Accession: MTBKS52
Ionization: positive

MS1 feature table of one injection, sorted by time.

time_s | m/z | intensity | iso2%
991 | 304.962 | 1.5e1 | -
991 | 635.578 | 5.4e1 | -
991 | 548.467 | 4.2e1 | -
991 | 692.640 | 3.7e1 | -
991 | 699.580 | 3.1e1 | -
991 | 584.561 | 2.7e1 | -
991 | 738.612 | 1.7e1 | -
992 | 568.539 | 6.4e1 | -
992 | 597.564 | 3.8e1 | -
992 | 508.450 | 3.2e1 | -
992 | 679.628 | 3.0e1 | -
992 | 102.134 | 2.8e1 | -
992 | 599.489 | 2.4e1 | -
992 | 724.617 | 2.3e1 | -
992 | 746.678 | 2.0e1 | -
992 | 636.594 | 6.6e1 | -
992 | 265.954 | 4.4e1 | -
992 | 603.513 | 3.9e1 | -
992 | 146.983 | 3.9e1 | -
992 | 520.440 | 2.9e1 | -
992 | 557.436 | 1.5e1 | -
993 | 576.502 | 7.1e1 | -
993 | 582.553 | 6.6e1 | -
993 | 649.586 | 4.7e1 | -
993 | 588.504 | 4.4e1 | -
993 | 799.606 | 4.3e1 | -
993 | 546.460 | 3.4e1 | -
993 | 587.473 | 3.4e1 | -
993 | 532.436 | 2.7e1 | -
993 | 558.463 | 2.4e1 | -
993 | 506.434 | 2.1e1 | -
993 | 800.599 | 1.7e1 | -
993 | 675.478 | 1.7e1 | -
993 | 536.478 | 5.0e1 | -
993 | 526.494 | 4.4e1 | -
993 | 484.462 | 2.4e1 | -
993 | 825.619 | 1.6e1 | -
994 | 524.471 | 5.0e1 | -
994 | 226.948 | 3.8e1 | -
994 | 677.611 | 3.4e1 | -
994 | 563.489 | 3.3e1 | -
994 | 627.520 | 3.0e1 | -
994 | 338.326 | 2.5e1 | -
994 | 744.671 | 2.4e1 | -
994 | 638.593 | 5.8e1 | -
994 | 644.554 | 5.2e1 | -
994 | 647.572 | 4.6e1 | -
994 | 565.502 | 4.1e1 | -
994 | 704.639 | 4.0e1 | -
994 | 710.610 | 3.8e1 | -
994 | 673.584 | 3.5e1 | -
994 | 670.553 | 3.1e1 | -
995 | 578.516 | 7.4e1 | -
995 | 552.507 | 6.2e1 | -
995 | 602.510 | 5.8e1 | -
995 | 562.492 | 5.3e1 | -
995 | 574.492 | 4.9e1 | -
995 | 548.478 | 4.7e1 | -
995 | 672.584 | 4.5e1 | -
995 | 645.546 | 3.5e1 | -
995 | 586.491 | 3.4e1 | -
995 | 184.983 | 2.1e1 | -
995 | 667.545 | 1.9e1 | -
995 | 521.433 | 1.9e1 | -
995 | 124.094 | 1.4e1 | -
995 | 648.580 | 7.6e1 | -
995 | 540.508 | 4.7e1 | -
995 | 710.627 | 3.1e1 | -
995 | 229.137 | 2.3e1 | -
996 | 618.545 | 7.4e1 | -
996 | 560.471 | 3.8e1 | -
996 | 158.968 | 3.5e1 | -
996 | 696.594 | 3.1e1 | -
996 | 129.992 | 2.7e1 | -
996 | 470.434 | 1.4e1 | -
996 | 580.529 | 8.1e1 | -
996 | 265.950 | 5.2e1 | -
996 | 633.558 | 4.9e1 | -
996 | 609.573 | 4.3e1 | -
996 | 629.519 | 3.7e1 | -
996 | 528.524 | 2.2e1 | -
997 | 620.555 | 8.1e1 | -
997 | 624.587 | 6.1e1 | -
997 | 684.594 | 3.3e1 | -
997 | 641.537 | 3.0e1 | -
997 | 573.458 | 2.3e1 | -
997 | 533.447 | 2.2e1 | -
997 | 634.569 | 8.5e1 | -
997 | 552.512 | 6.6e1 | -
997 | 605.518 | 5.1e1 | -
997 | 691.638 | 3.5e1 | -
997 | 551.500 | 3.2e1 | -
997 | 229.133 | 2.9e1 | -
997 | 709.591 | 2.3e1 | -
997 | 397.292 | 1.5e1 | -
998 | 562.487 | 5.5e1 | -
998 | 728.627 | 2.5e1 | -
998 | 760.647 | 2.2e1 | -
999 | 565.491 | 4.2e1 | -
999 | 712.610 | 2.5e1 | -
999 | 756.657 | 2.1e1 | -
999 | 541.519 | 1.7e1 | -
999 | 578.521 | 7.5e1 | -
999 | 436.323 | 4.6e1 | -
999 | 550.486 | 4.5e1 | -
999 | 523.461 | 2.9e1 | -
999 | 102.096 | 2.5e1 | -
1000 | 650.596 | 6.7e1 | -
1000 | 279.151 | 6.5e1 | -
1000 | 621.564 | 5.6e1 | -
1000 | 167.032 | 5.0e1 | -
1000 | 496.446 | 3.3e1 | -
1000 | 569.549 | 2.7e1 | -
1000 | 526.502 | 3.9e1 | -
1000 | 522.469 | 3.9e1 | -
1000 | 537.482 | 2.8e1 | -
1000 | 587.479 | 2.6e1 | -
1000 | 492.410 | 1.5e1 | -
1001 | 662.605 | 6.6e1 | -
1001 | 658.579 | 5.1e1 | -
1001 | 441.282 | 3.6e1 | -
1001 | 498.469 | 2.3e1 | -
1001 | 590.521 | 6.8e1 | -
1001 | 581.524 | 4.7e1 | -
1001 | 649.576 | 4.4e1 | -
1001 | 593.528 | 4.3e1 | -
1001 | 579.518 | 4.2e1 | -
1001 | 549.469 | 3.5e1 | -
1001 | 704.630 | 3.5e1 | -
1001 | 547.454 | 2.6e1 | -
1001 | 304.960 | 2.2e1 | -
1002 | 538.488 | 6.2e1 | -
1002 | 635.571 | 5.2e1 | -
1002 | 609.558 | 4.7e1 | -
1002 | 540.513 | 4.1e1 | -
1002 | 603.518 | 3.8e1 | -
1002 | 371.296 | 3.3e1 | -
1002 | 659.565 | 3.3e1 | -
1002 | 682.589 | 3.3e1 | -
1002 | 544.437 | 2.1e1 | -
1002 | 758.668 | 1.8e1 | -
1002 | 557.441 | 1.6e1 | -
1002 | 596.562 | 7.7e1 | -
1002 | 608.553 | 7.4e1 | -
1002 | 633.558 | 5.9e1 | -
1002 | 644.559 | 5.1e1 | -
1002 | 678.628 | 5.0e1 | -
1002 | 588.493 | 4.3e1 | -
1002 | 575.476 | 3.9e1 | -
1002 | 304.960 | 2.2e1 | -
1002 | 525.483 | 2.2e1 | -
1002 | 480.411 | 1.7e1 | -
1003 | 566.528 | 6.9e1 | -
1003 | 548.470 | 4.7e1 | -
1003 | 661.579 | 4.3e1 | -
1003 | 684.583 | 4.1e1 | -
1003 | 643.548 | 4.1e1 | -
1003 | 657.553 | 3.7e1 | -
1003 | 670.570 | 3.3e1 | -
1003 | 508.450 | 3.2e1 | -
1003 | 146.980 | 2.9e1 | -
1003 | 746.688 | 2.8e1 | -
1003 | 427.267 | 2.6e1 | -
1003 | 471.307 | 2.5e1 | -
1003 | 622.575 | 7.5e1 | -
1003 | 690.628 | 4.9e1 | -
1003 | 551.483 | 3.9e1 | -
1003 | 686.609 | 3.9e1 | -
1003 | 629.526 | 3.6e1 | -
1003 | 584.566 | 3.3e1 | -
1003 | 197.973 | 1.5e1 | -
1004 | 634.569 | 7.4e1 | -
1004 | 538.495 | 6.1e1 | -
1004 | 652.603 | 6.0e1 | -
1004 | 567.520 | 4.7e1 | -
1004 | 628.534 | 3.9e1 | -
1004 | 215.121 | 2.9e1 | -
1004 | 800.620 | 2.8e1 | -
1004 | 697.582 | 2.1e1 | -
1004 | 498.458 | 2.1e1 | -
1004 | 489.382 | 1.5e1 | -
1004 | 664.606 | 6.7e1 | -
1004 | 633.551 | 4.9e1 | -
1004 | 718.649 | 4.2e1 | -
1004 | 601.491 | 4.0e1 | -
1004 | 677.620 | 3.7e1 | -
1004 | 520.454 | 3.0e1 | -
1004 | 573.474 | 2.4e1 | -
1004 | 430.893 | 2.0e1 | -
1004 | 527.500 | 1.6e1 | -
1005 | 564.504 | 7.2e1 | -
1005 | 589.503 | 3.5e1 | -
1005 | 510.452 | 3.5e1 | -
1005 | 704.630 | 3.3e1 | -
1005 | 129.994 | 2.8e1 | -
1005 | 773.706 | 1.7e1 | -
1005 | 632.566 | 7.1e1 | -
1005 | 645.567 | 4.0e1 | -
1005 | 698.591 | 3.5e1 | -
1005 | 587.491 | 3.2e1 | -
